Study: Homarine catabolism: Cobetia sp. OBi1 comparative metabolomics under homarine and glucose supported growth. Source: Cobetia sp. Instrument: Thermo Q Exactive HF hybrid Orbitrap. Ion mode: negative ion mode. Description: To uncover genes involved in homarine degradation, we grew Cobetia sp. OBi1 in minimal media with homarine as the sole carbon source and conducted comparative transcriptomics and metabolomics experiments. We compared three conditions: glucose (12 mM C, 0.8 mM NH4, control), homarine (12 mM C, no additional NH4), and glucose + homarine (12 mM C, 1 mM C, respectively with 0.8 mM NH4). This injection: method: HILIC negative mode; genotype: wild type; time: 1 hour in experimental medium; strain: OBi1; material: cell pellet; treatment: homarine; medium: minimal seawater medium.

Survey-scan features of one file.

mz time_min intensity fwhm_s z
116.024 13.78 8.8e4 10 -
119.024 13.78 8.3e4 5 -
187.062 13.78 8.0e4 11 -
146.035 13.78 8.0e4 10 -
202.073 13.78 7.9e4 10 -
84.019 13.78 7.2e4 10 -
89.013 13.78 6.9e4 17 -
216.089 13.78 6.4e4 5 -
115.014 13.78 5.7e4 11 -
123.019 13.78 5.5e4 10 -
160.062 13.78 5.3e4 10 -
166.061 13.78 5.1e4 10 -
84.027 13.78 4.7e4 12 -
135.067 13.78 4.7e4 11 -
161.082 13.78 4.6e4 11 -
162.078 13.78 4.0e4 11 -
151.050 13.78 3.9e4 10 -
113.035 13.80 1.6e5 23 -
149.046 13.80 1.1e5 14 -
259.840 13.82 1.6e5 5 -
238.945 13.85 2.5e5 6 -
111.055 13.85 1.9e5 14 -
136.939 13.85 1.6e5 13 -
121.043 13.87 2.6e5 18 -
61.027 13.88 1.8e5 9 -
236.883 13.90 2.1e5 6 -
61.009 13.90 1.6e5 21 -
61.036 13.91 1.5e5 9 -
412.844 13.93 2.2e5 16 -
194.876 13.95 2.1e5 13 -
178.912 13.96 2.7e5 14 -
96.888 13.98 2.7e5 17 -
227.056 14.00 2.4e5 21 -
218.905 14.00 2.2e5 15 -
142.050 14.00 1.9e5 16 -
232.883 14.01 1.5e5 4 -
236.883 14.01 1.2e5 10 -
125.899 14.03 1.7e5 8 -
122.024 14.05 1.4e5 70 -
143.107 14.08 1.3e5 34 -
